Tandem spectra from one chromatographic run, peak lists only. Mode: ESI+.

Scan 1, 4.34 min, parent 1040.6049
462.2731 8
480.2759 100
481.2767 34
482.2850 18
498.2871 24
499.2863 9
516.2957 53
517.2947 25
533.3123 13
538.2797 47
1031.5887 70
1032.5964 37
1033.5914 17
1034.5931 13

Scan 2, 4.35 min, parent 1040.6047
462.2670 17
480.2742 98
481.2775 28
482.2762 17
498.2843 32
499.2934 7
516.2965 63
517.3060 11
533.3067 7
538.2783 25
539.2787 8
1031.5865 100
1032.5972 54
1033.5864 26

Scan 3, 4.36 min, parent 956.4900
177.0542 34
178.0571 10
265.1521 39
266.1597 8
291.1296 6
337.2467 4
441.1498 8
441.1993 100
442.1999 42
443.2057 5
462.2614 5
480.2780 12

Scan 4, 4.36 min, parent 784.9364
126.0214 4
355.2623 5
462.2639 16
463.2727 5
480.2754 100
481.2791 27
482.2744 12
498.2889 29
499.2893 9
516.2983 25
517.2983 8
533.3231 4
538.2807 29
539.2829 10

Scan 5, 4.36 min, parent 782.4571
462.2655 15
480.2751 100
481.2770 26
482.2731 7
498.2841 35
499.2916 8
516.2956 22
517.3000 10
533.3286 10
538.2790 25
539.2852 5

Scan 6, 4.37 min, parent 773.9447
462.2649 19
463.2702 6
480.2752 100
481.2804 28
482.2768 7
498.2868 24
499.2910 6
516.2964 8

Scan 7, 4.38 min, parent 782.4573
462.2638 19
463.2686 6
480.2763 100
481.2801 34
482.2790 8
498.2856 33
499.2877 9
516.2972 24
517.3020 4
533.3235 7
538.2834 17
539.2818 6

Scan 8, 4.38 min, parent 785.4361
126.0230 4
462.2646 22
480.2747 100
481.2794 36
482.2706 9
498.2847 29
499.2882 9
516.2941 16
517.3036 8
533.3224 7
538.2789 37
539.2778 9

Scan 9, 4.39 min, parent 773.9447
126.0220 5
355.2596 4
462.2650 23
463.2692 7
480.2751 100
481.2781 31
482.2761 8
498.2862 22
499.2921 6
516.2950 7

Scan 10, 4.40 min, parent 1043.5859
462.2711 13
480.2776 100
481.2762 40
498.2835 41
500.2994 9
516.2947 51
517.2953 10
533.3259 11
538.2769 40
539.2804 19
1031.5918 80
1032.5944 47
1033.6033 30
1034.6150 12

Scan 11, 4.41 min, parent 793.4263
126.0230 15
337.2475 6
462.2622 22
463.2666 7
480.2764 100
481.2784 35
482.2816 12
498.2826 32
499.2859 8
516.2959 14
517.2964 11
533.3323 8
538.2828 46
539.2803 11

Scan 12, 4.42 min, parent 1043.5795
462.2608 13
480.2753 70
481.2888 15
498.2921 50
499.2817 11
516.2993 40
517.3038 18
533.3196 22
538.2770 51
539.2898 12
1029.5806 14
1031.5927 100
1032.6011 47
1033.5925 30

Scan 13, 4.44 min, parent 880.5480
229.1538 69
242.1494 50
298.1746 61
316.1841 35
355.2377 24
452.2907 28
462.2603 25
480.2758 30
526.3221 100
527.3243 48
539.3231 21
565.3599 26
652.3987 77
880.5509 70

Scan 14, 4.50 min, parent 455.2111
145.0287 46
146.0324 7
149.0530 6
177.0544 100
178.0587 18
279.1813 5

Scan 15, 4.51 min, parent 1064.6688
426.2737 15
480.2755 22
496.2647 21
516.3141 11
526.3182 100
527.3250 39
538.2812 16
539.3512 26
540.3539 17
639.4006 16
640.4069 11
836.5266 32
837.5127 14
1064.6699 85

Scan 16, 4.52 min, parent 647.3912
120.0856 7
229.1528 100
230.1530 14
231.1554 12
298.1761 13
313.1797 12
316.1838 35
456.2689 8
525.2902 7
526.3301 13
527.3193 6
542.2967 8
554.2339 14
568.1913 7

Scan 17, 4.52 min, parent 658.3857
229.1531 100
230.1547 17
298.1730 18
313.1915 13
316.1815 21
317.1861 10
526.3159 17
533.1939 10
551.2076 13
567.1907 11
569.2154 21
570.2147 11
574.2135 15
575.2222 12

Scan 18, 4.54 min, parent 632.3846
200.1005 6
211.1467 7
229.1548 100
230.1573 10
270.1807 5
298.1710 9
313.1804 10
316.1328 5
316.1821 15
384.2254 5
518.3088 5
526.3237 17
625.3598 8
626.3706 5

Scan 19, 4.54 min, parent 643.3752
172.1105 9
173.1243 8
179.0464 22
200.1053 12
229.1541 100
230.1564 17
295.1714 11
298.1775 10
313.1898 10
316.1860 24
495.2588 12
526.3227 11
552.2256 15
625.3651 10

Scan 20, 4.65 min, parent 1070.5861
462.2656 41
463.2763 11
480.2729 27
498.2805 25
499.2920 12
516.2974 23
517.3052 12
538.2802 100
539.2764 28
540.2841 11
1031.5867 12
1053.5594 23
1054.5867 15
1055.5762 16

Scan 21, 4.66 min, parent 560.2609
110.0730 7
136.0749 7
148.0004 9
226.1539 8
244.0206 8
337.2502 19
413.2671 7
462.2579 12
504.2498 8
506.2365 8
508.2400 7
554.2537 10
557.2614 7
560.2615 100

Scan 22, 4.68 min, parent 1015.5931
337.2495 14
338.2548 7
462.2665 100
463.2680 37
464.2842 8
480.2739 78
481.2831 25
482.2918 7
498.2860 85
499.2919 17
500.2839 5
516.2960 32
517.3063 10
518.2839 5

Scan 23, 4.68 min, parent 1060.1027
462.2653 34
480.2740 46
481.2715 16
498.2853 58
516.2923 72
517.3019 28
518.2955 18
533.3217 100
534.3286 26
538.2715 19
1031.5891 56
1032.6002 46
1033.5933 43
1053.5760 34

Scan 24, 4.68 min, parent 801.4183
337.2516 29
462.2637 100
463.2719 18
464.2594 8
480.2766 61
481.2771 23
498.2826 50
499.2943 13
516.2971 56
517.3022 25
518.3047 8
533.3300 19
538.2821 14
551.1991 10

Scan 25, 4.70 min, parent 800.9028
462.2645 100
463.2759 27
480.2765 53
481.2776 14
482.2817 13
498.2884 68
499.2950 17
500.2994 12
516.2966 67
517.3002 34
533.3149 17
534.3253 10
538.2721 16
551.1948 22

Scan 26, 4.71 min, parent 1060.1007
462.2691 30
480.2788 36
498.2833 61
499.2941 26
516.2964 100
517.3049 32
533.3189 85
534.3270 21
538.2784 19
1031.5936 72
1032.5889 40
1033.5928 27
1053.5653 36
1054.5704 22

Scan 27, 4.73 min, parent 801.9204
462.2657 76
463.2678 35
464.2815 11
480.2744 79
481.2810 24
498.2871 100
499.2831 28
500.2781 10
516.2968 48
517.2951 22
533.3256 18
534.3265 16
538.2857 17
551.1962 11

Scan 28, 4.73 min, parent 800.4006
337.2482 16
462.2669 100
463.2679 26
480.2752 70
481.2802 30
498.2854 61
499.2908 17
516.2985 59
517.2949 24
518.2002 7
533.3170 19
534.3250 8
538.2794 26
551.1934 15

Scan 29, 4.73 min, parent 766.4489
337.2486 7
462.2652 100
463.2732 26
464.2762 12
465.2802 14
480.2768 64
481.2819 23
482.2868 18
483.2890 6
498.2903 51
499.2913 19
500.2872 11
516.2932 35
517.2996 7

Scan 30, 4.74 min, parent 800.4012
337.2540 12
462.2665 100
463.2663 28
480.2788 65
481.2768 21
482.2827 18
498.2852 87
499.2888 34
516.2964 61
517.3038 10
533.3206 36
534.3240 10
538.2811 32
539.2842 13

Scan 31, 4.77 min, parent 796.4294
337.2476 17
462.2626 78
463.2779 22
464.2733 13
480.2785 52
498.2824 47
499.2937 13
516.2963 52
517.2980 14
518.2941 11
520.2717 11
533.3169 37
538.2783 100
539.2828 40

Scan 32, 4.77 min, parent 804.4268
337.2511 11
462.2667 100
463.2638 34
480.2744 59
481.2812 29
498.2838 63
499.2885 10
516.2999 40
517.2941 17
533.3282 16
538.2888 22
539.2888 13
551.1880 9
560.2620 10

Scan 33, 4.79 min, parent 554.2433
148.0046 28
184.0725 11
395.2575 7
413.2602 6
462.2680 6
484.2507 12
502.2517 11
516.1802 4
518.2188 6
520.2704 11
536.2251 16
538.2819 7
539.2816 5
554.2458 100

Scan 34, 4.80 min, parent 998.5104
177.0571 5
337.2508 12
338.2553 6
462.2657 100
463.2672 24
464.2651 9
480.2741 37
481.2786 9
482.2714 11
498.2883 47
499.2843 7
516.2942 24
517.3086 6
988.3946 6

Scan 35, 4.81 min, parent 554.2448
148.0033 28
337.2558 8
359.2308 6
395.2552 9
413.2640 10
462.2650 6
484.2482 19
485.2531 5
502.2553 11
518.2173 6
520.2665 12
536.2345 15
538.2794 8
554.2453 100

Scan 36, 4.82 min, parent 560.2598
152.1053 5
190.1239 7
241.1516 6
244.0885 7
248.1258 6
337.2550 6
387.2025 6
462.2613 10
504.2547 8
536.1938 6
554.2452 8
557.2523 8
558.2291 7
560.2617 100

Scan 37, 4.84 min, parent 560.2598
97.0658 7
148.0041 5
208.0599 8
224.0081 5
253.1207 5
295.2349 6
344.0537 5
361.2367 7
462.2647 9
506.2327 10
524.2405 7
551.1941 6
558.2275 11
560.2639 100

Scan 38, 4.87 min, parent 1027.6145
195.1157 6
208.0649 6
337.2473 12
462.2637 100
463.2655 22
480.2770 78
481.2818 21
498.2867 99
499.2909 16
516.2977 38
517.2979 10
652.4117 14
673.3947 11
1027.6251 12

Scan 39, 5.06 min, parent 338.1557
117.0345 26
144.0813 22
145.0291 100
146.0304 14
149.0586 13
150.0636 5
177.0531 52
178.0546 4

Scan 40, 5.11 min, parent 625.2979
179.0459 8
233.0574 5
308.0876 5
415.9663 6
455.9844 4
477.9907 5
540.0060 12
558.0096 4
622.0259 100
623.0283 30

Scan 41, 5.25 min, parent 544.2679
111.0432 7
116.0506 6
120.0851 6
201.1031 6
202.1020 8
208.0660 6
271.2066 7
305.2014 8
382.9817 6
452.1274 6
479.1409 6
526.2629 8
542.2523 10
544.2650 100

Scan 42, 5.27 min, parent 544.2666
109.0997 8
145.0720 4
169.0619 4
185.8790 4
187.1049 5
198.0942 4
201.0571 4
202.1047 4
424.4800 4
443.3116 9
461.3194 4
526.2549 6
542.2373 15
544.2654 100

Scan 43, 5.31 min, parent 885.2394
169.0492 11
177.0527 35
180.0580 10
185.1630 9
214.1234 8
228.1406 13
265.1843 10
327.1742 8
343.0775 12
346.1085 10
358.1418 9
414.1540 8
464.2943 22
885.2380 100

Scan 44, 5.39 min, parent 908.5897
464.2794 100
465.2835 28
466.2784 6
482.2913 35
483.2925 10
500.3019 46
501.3060 14

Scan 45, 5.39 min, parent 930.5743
373.2701 4
397.2667 5
464.2812 6
504.2742 16
522.2826 100
523.2888 22
524.2773 8

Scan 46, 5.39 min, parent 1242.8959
373.2712 12
426.3189 82
427.3230 23
817.5804 100
818.5847 52
819.5886 13
834.6072 61
835.6113 28
836.6165 9
839.5616 8

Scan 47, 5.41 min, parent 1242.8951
355.2616 5
373.2709 17
374.2744 4
391.2807 4
426.3186 100
427.3223 26
817.5797 96
818.5837 51
819.5856 13
834.6083 44
835.6107 22
836.6143 6
839.5635 9

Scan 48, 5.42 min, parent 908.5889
464.2809 100
465.2849 29
466.2845 6
482.2899 31
483.2930 11
500.3016 43
501.3048 14
502.3054 4

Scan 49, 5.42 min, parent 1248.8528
426.3189 30
427.3248 32
428.3264 13
431.2746 57
432.2797 17
817.5863 9
818.5874 28
819.5843 19
820.5938 9
835.6096 13
836.6205 9
839.5656 100
840.5635 61
841.5718 16

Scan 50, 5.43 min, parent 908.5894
464.2798 100
465.2854 30
466.2870 7
482.2915 37
483.2976 9
500.3038 54
501.3046 13
502.3039 5

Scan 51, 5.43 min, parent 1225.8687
355.2605 26
373.2688 78
374.2737 22
391.2757 9
431.2838 12
442.2784 7
464.2733 7
581.3375 8
781.5593 11
799.5785 19
800.5751 9
817.5867 100
818.5837 49
819.5881 14

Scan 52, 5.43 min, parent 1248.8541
426.3197 17
427.3301 15
428.3307 8
431.2738 34
432.2744 8
449.2913 8
818.6008 13
819.5946 15
820.5999 7
835.6157 14
839.4613 10
839.5627 100
840.5640 38
841.5771 13

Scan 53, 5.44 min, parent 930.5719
86.0983 8
355.2610 6
431.2771 9
464.2796 6
484.2762 5
500.3065 8
502.3055 6
504.2682 13
505.2720 11
522.2818 100
523.2919 23
524.2811 8
544.2528 5
930.5726 5

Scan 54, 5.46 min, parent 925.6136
211.1408 8
215.1318 4
217.1420 4
237.9905 4
251.1029 4
444.2303 4
464.2919 11
465.2863 10
482.2877 5
500.3008 13
501.3041 4
544.2617 5
922.0156 100
923.0122 37

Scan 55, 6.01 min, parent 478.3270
86.0989 5
87.1044 4
104.1071 39
125.0027 8
146.9857 8
157.1028 4
181.0219 8
184.0724 100
185.0715 8
240.1025 6
285.2419 11
431.2139 13

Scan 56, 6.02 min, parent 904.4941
104.1071 17
431.2156 16
432.2182 4
490.2871 100
491.2901 19
492.2955 4

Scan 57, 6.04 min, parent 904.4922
104.1077 11
431.2159 20
432.2164 5
490.2879 100
491.2913 25

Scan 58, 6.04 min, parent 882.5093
104.1079 12
184.0714 23
450.2995 5
468.3075 100
469.3084 24
490.2910 5

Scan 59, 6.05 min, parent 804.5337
104.1094 42
152.0694 14
184.0689 15
220.0359 19
337.2732 55
338.2741 20
431.2184 26
437.1901 100
438.1913 24
490.2890 90
491.2982 20
556.2999 58
557.3018 20
586.3195 13

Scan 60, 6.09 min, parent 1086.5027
104.1103 16
294.0688 12
438.2923 35
439.3019 12
516.3021 100
517.3098 27
518.3177 16
540.3019 12
546.3228 33
547.3227 16
564.3318 28
726.3940 23
762.3979 12
1086.5179 21

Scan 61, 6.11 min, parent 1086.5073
104.1098 29
184.0727 11
294.0769 18
324.0827 18
438.2967 25
516.3066 100
517.3093 17
540.2996 39
546.3204 23
564.3298 34
582.3368 11
600.3460 16
762.3945 13
1086.4965 20

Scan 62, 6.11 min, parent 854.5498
86.0969 6
104.1081 32
184.0741 4
432.2515 6
437.1874 5
476.3152 5
481.2303 31
482.2308 13
516.3007 4
540.3022 100
541.3090 27
542.3136 6

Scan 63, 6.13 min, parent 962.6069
104.1078 27
417.2378 10
454.2815 6
454.3250 41
455.3355 13
476.2346 12
476.3098 61
477.3136 13
481.2249 7
518.3210 6
540.3053 100
541.3015 34
542.3125 14
543.3252 7

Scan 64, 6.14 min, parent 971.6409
104.1070 41
105.1103 10
184.0717 12
454.3262 100
455.3309 28
476.3091 42
477.3041 21
478.3089 7
516.2871 9
518.3209 90
519.3256 15
540.3080 12
564.3008 8
971.6530 14

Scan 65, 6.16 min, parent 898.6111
104.1067 10
184.0727 11
417.2303 7
452.3150 14
454.3345 14
455.3259 8
474.2523 13
474.2927 17
475.2961 7
476.3098 100
477.3100 23
494.3178 19
528.3007 7
540.2929 8

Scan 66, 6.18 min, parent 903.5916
104.1082 10
184.0717 6
452.3110 100
453.3135 26
454.3278 16
494.3202 46
495.3247 12
516.3073 4

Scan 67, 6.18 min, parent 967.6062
104.1082 35
415.2211 5
452.3153 11
457.2313 16
474.2955 43
475.2961 12
476.3073 10
494.3210 13
516.3046 100
517.3066 27
518.3154 11
967.6151 21

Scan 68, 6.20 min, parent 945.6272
104.1080 13
184.0732 10
452.3107 86
453.3154 26
454.3234 14
494.3216 100
495.3254 27
496.3299 4
516.3043 5
945.6322 23

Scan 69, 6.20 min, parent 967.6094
104.1076 42
415.2195 7
452.3044 6
457.2313 13
474.2931 44
475.2931 10
476.3120 8
477.3140 4
494.3229 10
516.3047 100
517.3054 26
558.3181 8
559.3157 6
967.6050 15

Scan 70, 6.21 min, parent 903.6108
86.0985 5
104.1094 15
184.0732 7
415.2252 5
452.3096 90
453.3089 20
454.3217 16
457.2251 14
474.2974 6
494.3200 61
495.3264 24
516.3033 100
517.3002 10
903.6212 7

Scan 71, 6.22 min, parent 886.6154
104.1072 14
184.0718 13
494.3220 100
495.3264 27
496.3260 5
516.3011 18
517.3066 4

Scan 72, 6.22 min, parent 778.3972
123.0483 11
152.0741 16
184.0697 30
188.0888 10
313.2712 86
314.2774 30
415.2202 13
457.2359 14
514.2987 22
516.3058 25
532.3016 100
533.3170 17
562.3155 14
580.3250 11

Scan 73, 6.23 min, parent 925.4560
104.1075 15
152.0724 8
438.2919 20
452.3168 5
474.2943 10
494.3281 11
516.3050 100
517.3082 30
518.3158 11
546.3153 17
547.3227 8
564.3274 16
922.0095 33
923.0111 7

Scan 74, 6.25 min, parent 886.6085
104.1073 40
105.1089 9
157.1331 5
184.0715 33
369.1279 6
454.3256 5
457.2294 23
458.2246 8
473.2534 5
494.3243 63
495.3290 12
516.3035 100
517.3005 27
518.3100 13

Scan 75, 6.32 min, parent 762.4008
122.0607 9
134.0611 7
140.0699 8
152.0706 27
184.0725 7
188.0914 8
220.0349 9
276.0611 12
438.2973 11
516.3074 100
517.3114 26
518.3141 7
546.3184 14
564.3267 12

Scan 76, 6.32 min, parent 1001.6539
104.1066 10
184.0729 86
185.0790 7
480.3408 33
481.3446 11
482.3221 48
483.3259 17
502.3170 5
504.3051 8
520.3375 100
521.3389 35
522.3403 7
542.3195 11
1001.6569 15

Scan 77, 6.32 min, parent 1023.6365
104.1087 50
184.0717 100
482.3151 32
483.2507 18
502.3240 37
504.3005 52
505.3043 33
520.3380 50
521.3416 18
542.3215 85
543.3226 63
544.3428 88
545.3376 42
1023.6469 19

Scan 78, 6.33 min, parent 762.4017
122.0613 10
152.0704 20
184.0708 8
188.0903 8
220.0358 14
276.0622 15
350.1429 7
393.2620 7
438.2947 8
516.3063 100
517.3093 30
518.3117 6
546.3167 13
564.3300 7

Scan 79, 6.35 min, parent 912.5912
104.1094 5
337.2684 11
436.2820 6
478.2899 27
479.2922 8
483.2436 28
484.2544 7
500.2721 4
542.3196 100
543.3241 28
544.3325 9

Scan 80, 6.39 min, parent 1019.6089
104.1065 9
184.0717 7
520.3395 100
521.3403 23
522.3369 4
542.3200 37
543.3276 10

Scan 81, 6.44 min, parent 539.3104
104.1079 34
146.9815 5
483.2461 100
484.2501 5

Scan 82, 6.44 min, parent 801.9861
104.0903 4
104.1085 18
483.2606 9
484.2438 6
490.3214 16
500.2908 5
502.3415 5
520.3448 9
542.3168 100
543.3218 40
544.3160 8
566.3291 4

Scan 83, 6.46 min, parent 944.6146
104.1086 16
184.0724 15
185.0771 8
466.3272 15
478.3326 6
483.2499 8
488.3107 12
496.3411 11
502.3187 8
518.3422 6
520.3401 100
521.3461 26
522.3420 9
542.3198 10

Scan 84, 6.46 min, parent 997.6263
104.1075 51
184.0719 38
478.3335 12
488.3031 22
490.3156 11
496.3376 11
508.3433 12
518.3221 27
520.3354 100
521.3297 19
530.3174 21
531.3181 12
542.3181 78
543.3218 25

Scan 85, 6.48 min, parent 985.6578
104.1071 11
184.0715 44
459.2480 15
466.3267 87
467.3325 27
468.3396 12
488.3083 47
496.3365 40
518.3189 78
519.3193 32
520.3366 100
521.3412 29
983.6470 17
985.6568 28

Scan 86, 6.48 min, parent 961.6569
184.0723 93
185.0759 5
466.3273 96
467.3314 23
468.3400 10
496.3380 100
497.3409 33
498.3438 5
961.6611 28

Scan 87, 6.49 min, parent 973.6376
104.1087 16
184.0737 97
185.0790 14
466.3244 41
478.3208 21
488.3104 17
496.3363 100
497.3391 18
508.3423 13
509.3392 10
518.3189 77
519.3193 11
520.3323 42
542.3212 10

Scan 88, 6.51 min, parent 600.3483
106.0668 14
122.0600 55
134.0599 9
140.0708 20
152.0703 40
170.0809 11
188.0915 100
189.0951 9
206.1011 13
220.0362 41
276.0622 30
516.3074 38
517.3119 13
546.3146 7

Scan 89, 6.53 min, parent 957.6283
184.0729 85
185.0751 4
466.3277 7
496.3363 100
497.3403 27
498.3451 4
518.3209 8

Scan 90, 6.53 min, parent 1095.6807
184.0728 35
496.3366 100
497.3429 23
642.3563 9

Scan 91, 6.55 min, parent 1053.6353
152.0708 6
188.0914 7
313.2720 6
438.2984 7
454.2888 12
516.3052 54
517.3082 16
564.3292 35
565.3303 11
582.3405 21
583.3352 7
600.3483 100
601.3535 30
602.3564 7

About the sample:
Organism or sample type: Mus musculus
Instrument: maXis 4G
Study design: Mice were gavaged with vehicle or bile acids (glycocholic, taurocholic, a mix of novel phenylalanocholic, leucocholic and tyrosocholic acids, and PLT). Feces, blood and gut and liver tissues were sampled to follow bile acid metabolism and distribution.
Material: stomach
Treatment: vehicle
Extract: methanol-water (7:3)
Dataset: Bile acids gavage experiment
Repository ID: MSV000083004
